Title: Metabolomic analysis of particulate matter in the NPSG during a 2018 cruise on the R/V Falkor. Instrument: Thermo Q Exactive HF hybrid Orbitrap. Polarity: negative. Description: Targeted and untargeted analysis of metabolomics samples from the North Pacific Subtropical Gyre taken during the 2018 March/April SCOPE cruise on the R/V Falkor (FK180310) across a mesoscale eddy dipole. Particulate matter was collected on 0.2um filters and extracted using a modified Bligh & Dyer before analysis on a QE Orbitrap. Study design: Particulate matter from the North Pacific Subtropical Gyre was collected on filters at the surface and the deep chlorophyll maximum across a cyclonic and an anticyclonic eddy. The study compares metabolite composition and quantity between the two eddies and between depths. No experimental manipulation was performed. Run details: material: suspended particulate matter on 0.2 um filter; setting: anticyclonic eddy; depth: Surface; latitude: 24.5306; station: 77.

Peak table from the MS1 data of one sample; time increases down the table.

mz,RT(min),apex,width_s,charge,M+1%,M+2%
111.044,0.57,9.1e4,7,-,-,-
60.957,0.58,3.2e5,84,-,-,-
673.767,0.58,1.4e5,5,-,-,-
241.108,0.60,1.7e5,46,-,-,-
103.039,0.60,1.4e5,61,-,-,-
96.008,0.60,9.7e4,10,-,-,-
182.955,0.61,1.0e5,11,-,-,-
257.140,0.63,1.2e5,28,-,-,-
88.039,0.63,9.2e4,13,-,-,-
60.870,0.64,5.7e5,11,-,-,-
307.140,0.64,1.4e5,21,-,-,-
524.831,0.64,1.3e5,8,-,-,-
299.150,0.64,1.1e5,5,-,-,-
146.986,0.64,1.0e5,15,-,-,-
227.403,0.66,2.0e5,19,-,-,-
157.086,0.66,1.1e5,5,-,-,-
305.124,0.66,1.1e5,7,-,-,-
246.898,0.66,1.1e5,18,-,-,-
97.040,0.66,1.0e5,6,-,-,-
654.786,0.67,1.9e5,7,-,-,-
108.019,0.67,1.0e5,11,-,-,-
117.091,0.69,1.5e5,83,-,-,-
169.086,0.69,1.3e5,11,-,-,-
568.814,0.69,1.2e5,7,-,-,-
368.885,0.70,1.4e5,9,-,-,-
61.009,0.72,1.6e5,8,-,-,-
301.166,0.72,1.0e5,8,-,-,-
157.015,0.72,1.0e5,19,-,-,-
124.998,0.72,8.8e4,10,-,-,-
348.888,0.73,1.4e5,4,-,-,-
329.161,0.73,1.2e5,7,-,-,-
247.119,0.73,1.1e5,21,-,-,-
78.918,0.76,1.3e5,8,-,-,-
283.907,0.78,1.9e5,20,-,-,-
315.145,0.78,1.2e5,13,-,-,-
275.151,0.81,1.4e5,13,-,-,-
181.958,0.81,1.1e5,7,-,-,-
128.034,0.81,1.1e5,11,-,-,-
227.201,0.82,1.2e5,5,-,-,-
119.060,0.82,7.9e4,11,-,-,-
560.876,0.86,1.0e5,7,-,-,-
206.937,0.87,1.5e5,8,-,-,-
311.169,0.87,1.4e5,25,-,-,-
278.133,0.87,1.3e5,7,-,-,-
331.177,0.87,1.2e5,18,-,-,-
137.940,0.87,1.0e5,8,-,-,-
305.125,0.87,9.8e4,13,-,-,-
373.187,0.87,9.8e4,15,-,-,-
227.397,0.89,1.9e5,12,-,-,-
121.028,0.89,1.7e5,20,-,-,-
60.979,0.89,1.5e5,12,-,-,-
453.851,0.89,1.3e5,14,-,-,-
168.004,0.89,1.2e5,8,-,-,-
299.150,0.89,1.1e5,6,-,-,-
215.165,0.89,1.1e5,20,-,-,-
60.967,0.90,7.0e5,4,-,-,-
246.930,0.90,6.0e5,184,-,-,-
632.794,0.92,1.8e5,19,-,-,-
125.035,0.92,1.5e5,12,-,-,-
199.133,0.92,9.4e4,6,-,-,-
82.029,0.94,6.5e5,6,-,-,-
65.997,0.94,6.0e5,4,-,-,-
120.056,0.94,5.3e5,5,-,-,-
148.051,0.94,5.3e5,4,-,-,-
66.009,0.94,5.2e5,7,-,-,-
81.045,0.94,5.0e5,7,-,-,-
131.035,0.94,4.8e5,5,-,-,-
130.040,0.94,4.6e5,6,-,-,-
111.055,0.94,4.5e5,5,-,-,-
157.051,0.94,4.5e5,4,-,-,-
105.045,0.94,4.4e5,13,-,-,-
134.035,0.94,4.3e5,9,-,-,-
138.066,0.94,4.0e5,6,-,-,-
124.051,0.94,3.9e5,6,-,-,-
163.062,0.94,3.7e5,6,-,-,-
110.035,0.94,3.7e5,7,-,-,-
107.024,0.94,3.2e5,6,-,-,-
147.066,0.94,3.1e5,6,-,-,-
186.078,0.94,3.0e5,19,-,-,-
95.024,0.94,2.9e5,6,-,-,-
162.066,0.94,2.8e5,5,-,-,-
99.019,0.94,2.6e5,5,-,-,-
146.071,0.94,2.3e5,14,-,-,-
93.008,0.94,2.2e5,6,-,-,-
189.077,0.94,2.2e5,12,-,-,-
84.008,0.94,1.9e5,14,-,-,-
137.035,0.94,1.8e5,8,-,-,-
187.061,0.94,1.8e5,17,-,-,-
121.040,0.94,1.6e5,11,-,-,-
375.203,0.94,1.3e5,11,-,-,-
285.135,0.94,1.2e5,9,-,-,-
199.097,0.94,9.9e4,18,-,-,-
216.089,0.94,9.3e4,6,-,-,-
157.015,0.97,1.0e5,7,-,-,-
283.907,0.98,1.7e5,21,-,-,-
80.916,0.98,1.6e5,20,-,-,-
222.915,0.98,1.3e5,31,-,-,-
128.034,0.98,1.2e5,12,-,-,-
245.139,0.98,1.2e5,22,-,-,-
123.044,0.98,1.0e5,6,-,-,-
60.974,1.00,1.2e5,17,-,-,-
247.931,1.00,1.1e5,15,-,-,-
61.017,1.01,6.9e5,4,-,-,-
363.166,1.01,1.4e5,16,-,-,-
200.173,1.01,9.8e4,8,-,-,-
61.004,1.04,2.4e5,40,-,-,-
548.818,1.04,9.7e4,7,-,-,-
127.075,1.04,8.7e4,9,-,-,-
352.895,1.06,2.1e5,22,-,-,-
122.035,1.06,1.8e5,6,-,-,-
182.955,1.06,1.6e5,16,-,-,-
301.166,1.06,1.5e5,19,-,-,-
95.985,1.06,8.9e4,6,-,-,-
206.937,1.06,8.6e4,6,-,-,-
227.092,1.07,1.6e5,34,-,-,-
275.150,1.07,1.5e5,9,-,-,-
119.034,1.07,1.4e5,32,-,-,-
227.201,1.07,1.3e5,20,-,-,-
124.998,1.07,1.2e5,17,-,-,-
150.055,1.07,9.4e4,19,-,-,-
227.393,1.09,1.8e5,15,-,-,-
299.150,1.10,1.2e5,18,-,-,-
305.124,1.12,1.1e5,7,-,-,-
181.958,1.13,1.3e5,11,-,-,-
257.140,1.13,9.2e4,5,-,-,-
225.113,1.13,8.7e4,9,-,-,-
522.806,1.15,1.2e5,7,-,-,-
118.941,1.15,1.1e5,9,-,-,-
389.182,1.16,8.5e4,12,-,-,-
61.009,1.18,1.9e5,54,-,-,-
89.023,1.18,1.3e5,32,-,-,-
217.071,1.18,1.0e5,12,-,-,-
325.184,1.18,8.7e4,16,-,-,-
103.027,1.18,8.3e4,6,-,-,-
60.870,1.19,5.6e5,5,-,-,-
82.040,1.19,4.4e5,5,-,-,-
336.328,1.19,1.3e5,5,-,-,-
168.004,1.21,1.4e5,25,-,-,-
111.019,1.21,1.3e5,21,-,-,-
111.044,1.21,1.1e5,26,-,-,-
199.134,1.21,1.0e5,6,-,-,-
139.975,1.21,9.7e4,9,-,-,-
60.974,1.24,1.7e5,18,-,-,-
401.370,1.24,1.1e5,8,-,-,-
60.870,1.26,5.1e5,6,-,-,-
284.268,1.26,2.8e5,33,-,-,-
286.923,1.26,1.9e5,27,-,-,-
103.039,1.26,1.7e5,23,-,-,-
60.979,1.26,1.3e5,22,-,-,-
305.124,1.29,1.2e5,18,-,-,-
206.937,1.30,1.4e5,20,-,-,-
145.051,1.32,7.1e5,5,-,-,-
82.029,1.32,5.5e5,5,-,-,-
92.024,1.32,4.9e5,5,-,-,-
68.013,1.32,4.6e5,5,-,-,-
171.067,1.32,4.5e5,4,-,-,-
120.056,1.32,4.5e5,7,-,-,-
105.045,1.32,3.9e5,8,-,-,-
163.062,1.32,3.6e5,5,-,-,-
121.051,1.32,3.6e5,7,-,-,-
111.055,1.32,3.5e5,6,-,-,-
66.009,1.32,3.5e5,10,-,-,-
123.055,1.32,3.3e5,27,-,-,-
133.051,1.32,3.2e5,6,-,-,-
122.035,1.32,3.1e5,6,-,-,-
131.035,1.32,3.1e5,19,-,-,-
134.035,1.32,2.9e5,16,-,-,-
157.051,1.32,2.9e5,7,-,-,-
110.035,1.32,2.6e5,5,-,-,-
148.051,1.32,2.5e5,10,-,-,-
147.066,1.32,2.5e5,12,-,-,-
186.078,1.32,2.4e5,5,-,-,-
124.051,1.32,2.4e5,6,-,-,-
138.066,1.32,2.3e5,6,-,-,-
95.024,1.32,2.3e5,22,-,-,-
78.918,1.32,1.5e5,37,-,-,-
144.056,1.32,1.4e5,12,-,-,-
99.019,1.32,1.3e5,11,-,-,-
93.008,1.32,1.3e5,5,-,-,-
108.056,1.32,1.2e5,6,-,-,-
119.060,1.32,1.0e5,6,-,-,-
137.035,1.32,9.3e4,11,-,-,-
118.040,1.33,3.2e5,9,-,-,-
97.065,1.33,3.1e5,92,-,-,-
146.071,1.33,1.6e5,7,-,-,-
129.055,1.35,4.2e5,30,-,-,-
391.198,1.35,1.6e5,56,-,-,-
90.009,1.36,1.9e5,7,-,-,-
117.055,1.36,1.5e5,9,-,-,-
378.874,1.36,1.4e5,7,-,-,-
205.159,1.36,1.2e5,16,-,-,-
149.046,1.36,9.1e4,9,-,-,-
157.086,1.38,1.1e5,12,-,-,-
315.145,1.39,1.4e5,25,-,-,-
462.850,1.39,1.1e5,5,-,-,-
164.963,1.39,1.0e5,11,-,-,-
60.870,1.41,6.0e5,10,-,-,-
336.328,1.41,1.4e5,17,-,-,-
257.140,1.41,1.2e5,14,-,-,-
227.390,1.41,1.1e5,7,-,-,-
95.979,1.42,4.3e5,432,-,-,-
121.028,1.42,1.6e5,21,-,-,-
230.936,1.42,9.5e4,10,-,-,-
245.139,1.44,1.0e5,17,-,-,-
65.013,1.45,5.2e5,11,-,-,-
92.024,1.45,5.2e5,10,-,-,-
81.045,1.45,3.6e5,21,-,-,-
124.051,1.45,2.1e5,36,-,-,-
114.019,1.45,2.1e5,15,-,-,-
190.073,1.45,1.5e5,13,-,-,-
278.133,1.45,1.2e5,12,-,-,-
136.051,1.47,3.3e5,10,-,-,-
61.027,1.47,3.1e5,27,-,-,-
227.387,1.47,1.9e5,30,-,-,-
373.187,1.47,1.8e5,26,-,-,-
100.039,1.47,1.3e5,23,-,-,-
182.955,1.47,1.3e5,20,-,-,-
65.997,1.48,2.8e5,8,-,-,-
222.915,1.48,1.7e5,7,-,-,-
61.004,1.48,1.5e5,8,-,-,-
181.958,1.48,1.3e5,17,-,-,-
548.819,1.48,9.6e4,6,-,-,-
200.173,1.50,1.2e5,17,-,-,-
116.959,1.50,1.2e5,17,-,-,-
116.927,1.52,3.4e5,50,-,-,-
389.871,1.52,1.6e5,16,-,-,-
76.990,1.52,1.4e5,17,-,-,-
83.049,1.52,1.3e5,18,-,-,-
75.993,1.52,1.1e5,6,-,-,-
299.150,1.52,9.8e4,7,-,-,-
111.044,1.52,9.7e4,7,-,-,-
287.114,1.52,8.6e4,14,-,-,-
96.008,1.52,8.6e4,13,-,-,-
293.176,1.55,4.0e5,9,-,-,-
336.889,1.55,2.2e5,18,-,-,-
80.916,1.55,1.7e5,43,-,-,-
239.129,1.55,1.3e5,8,-,-,-
191.092,1.55,1.1e5,22,-,-,-
213.149,1.56,4.9e5,115,-,-,-
236.096,1.56,3.4e5,7,-,-,-
144.964,1.56,2.0e5,7,-,-,-
283.907,1.56,1.2e5,10,-,-,-
247.119,1.56,1.2e5,9,-,-,-
117.055,1.56,1.2e5,25,-,-,-
157.015,1.56,9.6e4,20,-,-,-
301.130,1.56,7.9e4,8,-,-,-
227.201,1.58,1.3e5,24,-,-,-
61.027,1.60,2.5e5,13,-,-,-
185.154,1.60,2.4e5,26,-,-,-
66.009,1.60,2.2e5,21,-,-,-
150.055,1.61,1.0e5,21,-,-,-
409.867,1.63,1.5e5,13,-,-,-
119.034,1.63,1.3e5,30,-,-,-
120.056,1.64,6.4e5,4,-,-,-
130.040,1.64,4.9e5,5,-,-,-
131.035,1.64,4.9e5,5,-,-,-
105.045,1.64,4.8e5,12,-,-,-
171.067,1.64,3.8e5,4,-,-,-
121.051,1.64,3.7e5,9,-,-,-
122.035,1.64,3.5e5,7,-,-,-
186.078,1.64,2.6e5,27,-,-,-
162.067,1.64,2.5e5,7,-,-,-
358.262,1.64,2.2e5,8,-,-,-
101.034,1.64,1.6e5,64,-,-,-
99.019,1.64,1.4e5,18,-,-,-
315.145,1.64,1.4e5,41,-,-,-
60.870,1.66,5.9e5,14,-,-,-
275.150,1.66,1.3e5,41,-,-,-
172.138,1.67,1.9e5,6,-,-,-
169.086,1.67,1.4e5,17,-,-,-
60.978,1.67,1.2e5,6,-,-,-
243.088,1.67,1.1e5,9,-,-,-
357.256,1.67,1.1e5,7,-,-,-
287.114,1.67,1.0e5,7,-,-,-
89.023,1.67,1.0e5,20,-,-,-
290.133,1.67,9.7e4,12,-,-,-
165.040,1.67,7.9e4,7,-,-,-
101.023,1.69,1.6e5,12,-,-,-
173.118,1.69,1.3e5,7,-,-,-
75.993,1.69,1.2e5,7,-,-,-
142.962,1.69,1.1e5,17,-,-,-
311.169,1.69,1.0e5,22,-,-,-
313.145,1.71,1.2e5,4,-,-,-
146.024,1.71,1.0e5,5,-,-,-
60.974,1.72,1.8e5,26,-,-,-
391.198,1.72,1.5e5,25,-,-,-
373.250,1.72,1.5e5,15,-,-,-
230.936,1.72,7.9e4,8,-,-,-
121.065,1.72,7.8e4,6,-,-,-
177.091,1.74,1.7e5,12,-,-,-
199.134,1.74,1.4e5,33,-,-,-
301.166,1.74,1.0e5,7,-,-,-
140.977,1.75,3.9e5,27,-,-,-
201.113,1.75,2.9e5,15,-,-,-
329.161,1.75,1.2e5,8,-,-,-
299.150,1.75,1.1e5,9,-,-,-
227.380,1.77,2.1e5,40,-,-,-
89.042,1.77,1.3e5,15,-,-,-
182.955,1.77,1.1e5,13,-,-,-
100.039,1.77,1.1e5,10,-,-,-
60.016,1.77,9.8e4,8,-,-,-
389.182,1.77,9.7e4,11,-,-,-
60.982,1.78,6.1e5,11,-,-,-
118.040,1.78,4.4e5,5,-,-,-
61.009,1.78,1.7e5,27,-,-,-
215.165,1.78,1.6e5,21,-,-,-
162.066,1.78,1.3e5,7,-,-,-
329.176,1.80,2.2e5,8,-,-,-
374.256,1.80,1.6e5,22,-,-,-
159.102,1.80,1.0e5,13,-,-,-
178.933,1.81,1.2e5,10,-,-,-
242.176,1.83,6.5e5,7,-,-,-
61.027,1.83,2.6e5,13,-,-,-
213.073,1.83,1.2e5,14,-,-,-
495.835,1.83,1.2e5,6,-,-,-
260.122,1.83,9.5e4,12,-,-,-
96.976,1.84,3.2e5,131,-,-,-
185.118,1.84,1.8e5,18,-,-,-
377.279,1.84,1.2e5,10,-,-,-
285.134,1.84,1.2e5,18,-,-,-
168.004,1.86,1.9e5,50,-,-,-
331.177,1.86,1.9e5,50,-,-,-
146.071,1.86,1.2e5,7,-,-,-
299.150,1.86,1.2e5,20,-,-,-
378.873,1.86,8.5e4,7,-,-,-
283.119,1.86,8.2e4,7,-,-,-
60.870,1.87,5.7e5,14,-,-,-
129.091,1.87,4.8e5,7,-,-,-
256.236,1.87,2.3e5,52,-,-,-
409.867,1.87,1.7e5,9,-,-,-
336.328,1.87,1.3e5,22,-,-,-
114.935,1.89,5.6e5,112,-,-,-
61.017,1.89,4.8e5,5,-,-,-
147.066,1.89,2.2e5,7,-,-,-
227.129,1.89,2.1e5,26,-,-,-
124.998,1.89,1.1e5,7,-,-,-
311.169,1.89,9.6e4,5,-,-,-
383.096,1.91,1.5e5,8,-,-,-
241.145,1.91,8.9e4,10,-,-,-
116.958,1.92,1.2e5,8,-,-,-
125.060,1.92,1.1e5,16,-,-,-
157.015,1.92,1.1e5,17,-,-,-
185.027,1.94,5.9e5,6,-,-,-
171.102,1.94,4.7e5,15,-,-,-
207.012,1.94,4.0e5,6,-,-,-
61.009,1.94,1.5e5,25,-,-,-
228.160,1.94,1.4e5,5,-,-,-
227.201,1.94,1.3e5,17,-,-,-
283.155,1.94,7.8e4,8,-,-,-
144.056,1.95,1.5e5,8,-,-,-
217.072,1.95,1.1e5,6,-,-,-
345.156,1.95,1.0e5,19,-,-,-
245.139,1.97,1.6e5,22,-,-,-
187.133,1.97,1.4e5,10,-,-,-
103.039,1.97,1.2e5,32,-,-,-
60.967,1.98,6.7e5,13,-,-,-
61.017,1.98,6.3e5,13,-,-,-
213.963,1.98,4.7e5,6,-,-,-
75.008,1.98,1.7e5,11,-,-,-
257.140,1.98,1.5e5,38,-,-,-
225.113,1.98,1.3e5,22,-,-,-
108.056,1.98,7.9e4,8,-,-,-
187.097,2.00,2.8e5,55,-,-,-
211.097,2.00,1.5e5,7,-,-,-
145.086,2.00,1.4e5,14,-,-,-
229.144,2.01,1.7e5,18,-,-,-
199.097,2.01,1.7e5,9,-,-,-
60.870,2.03,5.8e5,9,-,-,-
87.008,2.03,5.7e5,41,-,-,-
215.092,2.03,5.0e5,97,-,-,-
185.081,2.03,4.4e5,35,-,-,-
138.066,2.03,1.6e5,19,-,-,-
169.086,2.03,1.1e5,20,-,-,-
301.130,2.03,1.1e5,5,-,-,-
183.102,2.03,1.1e5,5,-,-,-
93.008,2.03,1.1e5,9,-,-,-
154.086,2.03,8.8e4,10,-,-,-
289.129,2.04,6.7e5,7,-,-,-
201.077,2.04,3.5e5,8,-,-,-
214.145,2.04,3.2e5,4,-,-,-
217.108,2.04,3.2e5,17,-,-,-
219.124,2.04,3.1e5,6,-,-,-
291.145,2.04,2.9e5,16,-,-,-
335.172,2.04,2.5e5,6,-,-,-
199.007,2.04,2.3e5,4,-,-,-
303.145,2.04,2.1e5,32,-,-,-
173.118,2.04,1.7e5,5,-,-,-
243.088,2.04,1.6e5,11,-,-,-
189.113,2.04,1.3e5,15,-,-,-
163.076,2.04,1.2e5,21,-,-,-
261.135,2.06,6.9e5,5,-,-,-
180.033,2.06,5.6e5,5,-,-,-
157.086,2.06,4.0e5,5,-,-,-
227.092,2.06,2.0e5,12,-,-,-
247.119,2.06,1.6e5,26,-,-,-
171.066,2.07,3.0e5,5,-,-,-
287.114,2.07,1.3e5,21,-,-,-
363.166,2.07,1.2e5,18,-,-,-
121.040,2.07,1.0e5,14,-,-,-
124.998,2.07,1.0e5,7,-,-,-
